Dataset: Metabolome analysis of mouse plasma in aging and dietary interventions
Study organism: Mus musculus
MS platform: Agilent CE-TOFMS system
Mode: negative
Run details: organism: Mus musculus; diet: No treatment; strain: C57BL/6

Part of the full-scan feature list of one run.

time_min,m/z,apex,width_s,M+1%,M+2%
15.84,118.859,1.5e3,5,-,-
15.85,60.556,3.5e3,7,-,-
15.85,92.477,2.0e3,5,-,-
15.86,92.573,1.6e3,4,-,-
15.87,60.928,2.4e3,7,-,-
15.87,394.973,1.5e3,4,-,-
15.88,121.139,2.6e3,3,-,-
15.88,61.401,1.8e3,5,-,-
15.88,118.681,1.7e3,5,-,-
15.90,60.150,6.8e3,5,-,-
15.91,135.029,7.0e3,11,-,-
15.93,59.960,7.2e3,7,-,-
15.93,124.037,2.0e3,21,-,-
15.94,92.561,1.8e3,5,-,-
15.94,150.045,1.6e3,106,-,-
15.94,92.612,1.6e3,5,-,-
15.95,123.987,1.7e3,4,-,-
15.97,118.364,2.1e3,14,-,-
15.98,120.175,7.4e3,7,-,-
16.00,61.160,2.4e3,5,-,-
16.01,92.316,2.9e3,11,-,-
16.02,58.778,4.2e3,11,-,-
16.02,58.916,4.1e3,9,-,-
16.02,120.641,3.2e3,11,-,-
16.03,60.204,5.9e3,6,-,-
16.03,60.774,2.9e3,7,-,-
16.03,60.756,2.8e3,5,-,-
16.03,118.238,2.0e3,6,-,-
16.04,92.134,1.0e4,5,-,-
16.04,60.114,7.9e3,5,-,-
16.05,120.455,4.2e3,5,-,-
16.05,103.003,2.0e3,11,-,-
16.05,118.719,1.7e3,7,-,-
16.06,58.943,4.5e3,13,-,-
16.06,60.801,2.7e3,6,-,-
16.06,117.057,2.2e3,19,-,-
16.07,61.388,1.8e3,4,-,-
16.07,666.024,1.5e3,19,-,-
16.10,119.850,7.7e3,3,-,-
16.11,60.321,5.0e3,8,-,-
16.11,118.618,1.8e3,8,-,-
16.11,61.510,1.7e3,5,-,-
16.11,394.980,1.5e3,27,-,-
16.12,61.137,2.6e3,5,-,-
16.12,96.975,1.7e3,32,-,-
16.12,61.748,1.5e3,5,-,-
16.13,92.144,1.0e4,5,-,-
16.13,92.315,3.3e3,14,-,-
16.14,119.932,7.1e3,5,-,-
16.14,60.665,3.2e3,12,-,-
16.14,92.343,3.0e3,7,-,-
16.15,120.245,5.5e3,9,-,-
16.15,294.977,2.2e3,9,-,-
16.16,60.186,6.7e3,45,-,-
16.16,60.633,3.4e3,12,-,-
16.16,120.806,3.0e3,5,-,-
16.16,91.036,1.7e3,20,-,-
16.16,61.574,1.6e3,3,-,-
16.17,118.149,1.9e3,5,-,-
16.19,294.983,2.2e3,7,-,-
16.20,120.270,5.5e3,11,-,-
16.20,118.694,1.6e3,5,-,-
16.21,121.178,2.6e3,5,-,-
16.21,118.459,1.9e3,5,-,-
16.21,61.315,1.9e3,6,-,-
16.22,58.916,3.8e3,5,-,-
16.22,118.491,1.8e3,9,-,-
16.22,61.460,1.7e3,5,-,-
16.23,120.852,2.5e3,6,-,-
16.23,96.971,1.6e3,15,-,-
16.23,61.684,1.5e3,11,-,-
16.24,61.201,2.2e3,3,-,-
16.24,123.991,1.7e3,14,-,-
16.27,60.380,4.6e3,6,-,-
16.29,58.799,4.0e3,4,-,-
16.29,61.091,3.1e3,22,-,-
16.30,119.531,1.6e4,5,-,-
16.31,58.973,4.4e3,9,-,-
16.31,121.614,1.5e3,6,-,-
16.32,60.747,2.9e3,9,-,-
16.32,60.955,2.5e3,4,-,-
16.33,119.970,6.7e3,8,-,-
16.33,120.564,3.6e3,9,-,-
16.33,106.022,1.7e3,18,-,-
16.34,92.337,3.0e3,9,-,-
16.34,120.794,2.8e3,7,-,-
16.34,61.260,2.1e3,5,-,-
16.35,59.825,9.3e3,7,-,-
16.36,124.037,1.8e3,11,-,-
16.37,118.314,2.0e3,5,-,-
16.39,179.016,2.6e3,10,-,-
16.40,60.122,9.0e3,7,-,-
16.40,60.158,6.9e3,6,-,-
16.40,120.245,5.5e3,6,-,-
16.40,60.620,3.5e3,3,-,-
16.40,60.869,2.7e3,7,-,-
16.41,58.822,3.9e3,7,-,-
16.41,121.319,2.1e3,6,-,-
16.41,118.662,1.7e3,7,-,-
16.42,89.998,4.8e3,65,-,-
16.42,61.141,2.5e3,6,-,-
16.42,294.977,2.5e3,15,-,-
16.42,137.045,2.0e3,33,-,-
16.42,118.212,1.9e3,5,-,-
16.43,59.676,1.3e4,4,-,-
16.43,61.355,1.9e3,11,-,-
16.43,118.630,1.7e3,7,-,-
16.44,167.020,3.6e3,12,-,-
16.45,94.992,1.8e3,39,-,-
16.47,118.763,1.6e3,6,-,-
16.49,92.148,9.8e3,7,-,-
16.49,121.229,2.2e3,10,-,-
16.49,65.998,1.6e3,82,-,-
16.50,60.090,1.0e4,28,-,-
16.51,60.186,6.6e3,11,-,-
16.51,122.034,2.6e3,10,-,-
16.51,61.552,1.7e3,4,-,-
16.51,73.030,1.5e3,325,-,-
16.52,294.983,2.3e3,41,-,-
16.54,60.461,4.2e3,7,-,-
16.54,96.975,1.7e3,23,-,-
16.54,118.909,1.6e3,5,-,-
16.55,59.600,1.6e4,6,-,-
16.55,120.883,2.6e3,10,-,-
16.56,120.730,2.9e3,5,-,-
16.56,60.810,2.8e3,6,-,-
16.56,106.019,1.7e3,8,-,-
16.57,118.099,1.8e3,7,-,-
16.57,155.001,1.8e3,56,-,-
16.57,92.606,1.6e3,7,-,-
16.60,61.091,3.1e3,29,-,-
16.61,92.315,3.1e3,5,-,-
16.61,118.225,1.8e3,5,-,-
16.62,96.970,1.7e3,6,-,-
16.63,59.984,1.4e4,5,-,-
16.63,120.174,7.2e3,6,-,-
16.63,58.543,3.1e3,8,-,-
16.64,119.816,9.1e3,8,-,-
16.65,119.938,6.8e3,11,-,-
16.65,121.536,1.7e3,7,-,-
16.66,59.911,8.1e3,5,-,-
16.66,120.986,2.4e3,4,-,-
16.67,92.144,1.1e4,17,-,-
16.67,61.592,1.6e3,11,-,-
16.67,106.022,1.6e3,4,-,-
16.69,60.348,4.9e3,7,-,-
16.70,60.186,6.3e3,12,-,-
16.70,118.301,2.1e3,7,-,-
16.70,118.263,1.9e3,5,-,-
16.70,118.897,1.6e3,7,-,-
16.71,58.786,3.9e3,6,-,-
16.71,62.029,2.3e3,6,-,-
16.71,118.820,1.6e3,4,-,-
16.72,59.981,1.5e4,19,-,-
16.72,193.101,1.3e4,14,-,-
16.72,60.149,7.8e3,23,-,-
16.72,146.045,4.3e3,11,-,-
16.72,121.716,1.5e3,7,-,-
16.73,60.267,5.3e3,5,-,-
16.73,121.139,2.8e3,11,-,-
16.73,118.345,2.0e3,8,-,-
16.74,149.047,1.1e4,11,-,-
16.75,60.294,5.3e3,5,-,-
16.75,121.428,1.9e3,7,-,-
16.76,92.215,4.3e3,19,-,-
16.76,106.019,1.7e3,11,-,-
16.78,89.998,4.9e3,12,-,-
16.78,120.986,2.3e3,5,-,-
16.79,120.871,2.6e3,5,-,-
16.79,121.459,1.8e3,5,-,-
16.80,150.050,1.7e3,13,-,-
16.81,120.212,6.0e3,7,-,-
16.81,60.570,3.6e3,7,-,-
16.82,60.122,8.4e3,6,-,-
16.83,59.721,1.2e4,9,-,-
16.83,92.427,2.4e3,4,-,-
16.84,120.175,7.6e3,13,-,-
16.84,60.168,6.7e3,39,-,-
16.84,120.762,2.9e3,3,-,-
16.84,121.280,2.0e3,5,-,-
16.84,118.935,1.8e3,11,-,-
16.84,61.565,1.5e3,5,-,-
16.84,121.620,1.5e3,6,-,-
16.85,121.312,1.9e3,5,-,-
16.86,60.186,6.6e3,11,-,-
16.86,58.969,4.4e3,7,-,-
16.86,58.840,4.1e3,7,-,-
16.86,123.991,1.9e3,24,-,-
16.88,60.420,4.3e3,8,-,-
16.89,58.769,4.1e3,6,-,-
16.90,60.515,3.8e3,8,-,-
16.90,121.344,1.9e3,7,-,-
16.91,119.964,6.4e3,5,-,-
16.91,58.693,3.8e3,7,-,-
16.92,58.920,3.8e3,9,-,-
16.92,60.756,2.9e3,3,-,-
16.92,118.289,1.9e3,7,-,-
16.93,60.348,4.7e3,7,-,-
16.93,124.041,1.7e3,6,-,-
16.94,61.310,2.0e3,5,-,-
16.94,106.022,1.7e3,7,-,-
16.95,120.206,7.0e3,7,-,-
16.95,92.215,4.3e3,7,-,-
16.98,58.943,4.4e3,4,-,-
16.99,137.045,1.6e3,18,-,-
17.00,58.969,4.3e3,5,-,-
17.00,61.091,3.1e3,29,-,-
17.00,120.980,2.5e3,5,-,-
17.01,61.109,2.8e3,3,-,-
17.01,106.019,1.8e3,9,-,-
17.01,118.617,1.7e3,5,-,-
17.03,118.624,1.7e3,7,-,-
17.04,58.680,3.9e3,4,-,-
17.04,118.364,2.0e3,6,-,-
17.05,60.186,6.5e3,10,-,-
17.05,91.039,3.0e3,3,-,-
17.05,256.051,2.4e3,13,-,-
17.05,77.024,1.5e3,6,-,-
17.06,120.175,7.4e3,5,-,-
17.06,118.871,1.8e3,8,-,-
17.06,61.629,1.5e3,5,-,-
17.08,59.984,1.4e4,39,-,-
17.08,60.833,2.6e3,4,-,-
17.08,118.923,1.7e3,5,-,-
17.09,60.213,6.0e3,6,-,-
17.10,58.795,4.0e3,7,-,-
17.10,389.107,2.5e3,11,22,-
17.10,122.981,2.3e3,12,-,-
17.12,195.049,3.1e3,10,-,-
17.12,122.976,2.6e3,9,-,-
17.13,60.583,3.6e3,9,-,-
17.13,120.704,2.9e3,10,-,-
17.14,119.651,1.3e4,5,-,-
17.14,92.134,9.8e3,3,-,-
17.15,61.761,1.5e3,6,-,-
17.18,58.670,3.8e3,6,-,-
17.18,118.238,2.0e3,7,-,-
17.18,61.465,1.8e3,3,-,-
17.19,119.983,6.6e3,7,-,-
17.19,60.330,5.1e3,3,-,-
17.19,61.091,3.0e3,22,-,-
17.19,120.909,2.4e3,5,-,-
17.19,118.630,1.6e3,5,-,-
17.20,92.215,4.1e3,12,-,-
17.20,92.606,1.5e3,7,-,-
17.21,120.736,3.0e3,5,-,-
17.21,96.974,1.5e3,24,-,-
17.22,121.254,2.1e3,5,-,-
17.22,118.567,1.7e3,4,-,-
17.22,124.041,1.5e3,12,-,-
17.23,121.139,2.6e3,17,-,-
17.23,61.415,1.8e3,8,-,-
17.23,118.795,1.6e3,8,-,-
17.24,58.943,4.5e3,9,-,-
17.25,94.992,2.1e3,33,-,-
17.25,91.036,1.9e3,11,-,-
17.27,59.812,1.0e4,7,-,-
17.27,118.112,1.8e3,7,-,-
17.28,118.061,1.7e3,6,-,-
17.28,666.027,1.5e3,22,-,-
17.29,247.066,1.5e3,15,-,-
17.30,118.275,2.0e3,3,-,-
17.31,59.749,1.0e4,5,-,-
17.31,61.187,2.5e3,5,-,-
17.32,60.167,6.5e3,13,-,-
17.32,60.638,3.2e3,4,-,-
17.32,89.023,1.6e3,49,-,-
17.34,61.160,2.3e3,7,-,-
17.35,60.186,6.5e3,5,-,-
17.35,58.813,4.4e3,9,-,-
17.35,118.643,1.7e3,3,-,-
17.37,120.487,3.9e3,7,-,-
17.37,92.405,2.4e3,3,-,-
17.38,232.071,9.9e3,15,-,-
17.38,233.065,4.6e3,17,-,-
17.38,58.733,4.0e3,8,-,-
17.38,150.045,1.6e3,7,-,-
17.39,121.364,1.8e3,5,-,-
17.39,137.045,1.6e3,23,-,-
17.40,60.231,5.7e3,8,-,-
17.40,58.973,4.0e3,7,-,-
17.41,119.531,1.6e4,6,-,-
17.41,92.134,1.0e4,7,-,-
17.41,60.090,9.4e3,5,-,-
17.41,294.983,2.4e3,16,-,-
17.41,120.960,2.3e3,5,-,-
17.41,61.401,1.8e3,5,-,-
17.41,103.003,1.8e3,6,-,-
17.42,120.538,3.6e3,4,-,-
17.43,666.017,1.6e3,11,-,-
17.43,121.575,1.6e3,9,-,-
17.44,60.892,2.4e3,7,-,-
17.44,118.263,2.0e3,8,-,-
17.44,61.255,2.0e3,5,-,-
17.44,118.788,1.7e3,6,-,-
17.44,118.897,1.6e3,7,-,-
17.45,92.309,3.0e3,5,-,-
17.47,118.250,1.9e3,9,-,-
17.48,59.600,1.6e4,6,-,-
17.48,294.977,2.3e3,9,-,-
17.48,106.022,1.7e3,29,-,-
17.49,120.551,3.6e3,4,-,-
17.49,96.975,1.7e3,36,-,-
17.50,61.602,1.5e3,7,-,-
17.51,121.203,2.2e3,4,-,-
17.51,155.006,2.1e3,10,-,-
17.52,119.518,1.7e4,8,-,-
17.52,92.144,1.0e4,6,-,-
17.52,94.992,1.8e3,27,-,-
17.52,96.971,1.7e3,7,-,-
17.53,60.429,4.1e3,5,-,-
17.53,120.647,3.3e3,6,-,-
17.53,120.986,2.4e3,5,-,-
17.53,121.786,1.5e3,11,-,-
17.54,59.632,1.4e4,6,-,-
17.54,60.158,6.8e3,5,-,-
17.58,60.090,1.0e4,8,-,-
17.58,92.242,4.2e3,7,-,-
17.58,61.519,1.7e3,11,-,-
17.59,60.824,2.7e3,5,-,-
17.60,92.215,4.4e3,11,-,-
17.60,58.973,4.0e3,4,-,-
17.60,144.997,2.5e3,6,-,-
17.60,106.022,1.7e3,12,-,-
17.61,60.168,6.9e3,19,-,-
17.61,121.511,1.7e3,5,-,-
17.62,58.671,3.8e3,7,-,-
17.62,106.019,1.8e3,6,-,-
17.63,122.038,2.7e3,6,-,-
17.63,120.999,2.3e3,3,-,-
17.63,118.554,1.7e3,3,-,-
17.63,92.562,1.6e3,10,-,-
17.64,60.515,3.7e3,6,-,-
17.64,120.557,3.7e3,6,-,-
17.64,123.991,1.6e3,11,-,-
17.65,118.694,1.6e3,7,-,-
17.69,60.122,8.2e3,7,-,-
17.69,60.855,2.7e3,3,-,-
17.70,59.984,1.4e4,15,-,-
17.70,91.035,2.4e3,19,-,-
17.70,92.528,1.9e3,5,-,-
17.70,77.024,1.9e3,14,-,-
17.72,119.938,7.0e3,5,-,-
17.72,60.565,3.5e3,5,-,-
17.74,119.506,1.7e4,5,-,-
17.74,118.213,1.9e3,7,-,-
17.74,118.770,1.7e3,7,-,-
17.75,59.981,1.5e4,5,-,-
17.75,120.633,3.2e3,7,-,-
17.75,61.228,2.2e3,4,-,-
17.77,118.314,2.0e3,5,-,-
17.77,96.971,1.9e3,6,-,-
17.77,118.960,1.6e3,8,-,-
17.78,60.348,4.8e3,5,-,-
17.78,137.045,1.8e3,7,-,-
17.78,61.679,1.6e3,3,-,-
17.79,59.816,9.8e3,5,-,-
17.79,58.875,4.0e3,5,-,-
17.81,58.697,4.1e3,10,-,-
17.81,121.575,1.8e3,7,-,-
17.84,58.858,4.0e3,4,-,-
17.84,61.191,2.2e3,5,-,-
17.86,60.090,1.0e4,4,-,-
17.86,60.131,8.1e3,13,-,-
17.87,60.457,4.0e3,5,-,-
17.87,61.570,1.7e3,5,-,-
17.88,60.710,3.0e3,6,-,-
17.88,121.626,1.6e3,7,-,-
17.89,61.223,2.2e3,7,-,-
17.90,61.091,3.2e3,46,-,-
17.90,92.293,3.1e3,4,-,-
17.90,61.647,1.6e3,7,-,-
17.91,59.984,1.5e4,9,-,-
17.91,120.679,3.0e3,5,-,-
17.91,118.655,1.8e3,5,-,-
17.91,118.897,1.7e3,5,-,-
17.93,60.891,2.5e3,7,-,-
17.96,58.973,4.0e3,5,-,-
17.97,60.638,3.1e3,5,-,-
17.98,59.843,8.8e3,5,-,-
17.98,60.149,6.9e3,5,-,-
17.98,58.688,4.0e3,5,-,-
17.99,120.270,5.4e3,3,-,-
17.99,60.737,2.8e3,5,-,-
18.00,60.113,8.5e3,17,-,-
18.01,294.983,2.6e3,42,-,-
18.03,58.582,3.8e3,10,-,-
18.03,118.504,1.9e3,5,-,-
18.03,155.005,1.8e3,5,-,-
18.03,118.985,1.7e3,9,-,-
18.03,682.022,1.5e3,43,-,-
18.04,61.346,1.9e3,5,-,-
18.06,120.871,2.5e3,6,-,-
18.06,61.383,1.8e3,5,-,-
18.08,92.134,1.1e4,14,-,-
18.08,58.920,3.8e3,5,-,-
18.08,124.041,1.7e3,7,-,-
18.09,294.977,2.4e3,11,-,-
18.10,120.698,3.2e3,3,-,-
18.10,155.001,1.7e3,7,-,-
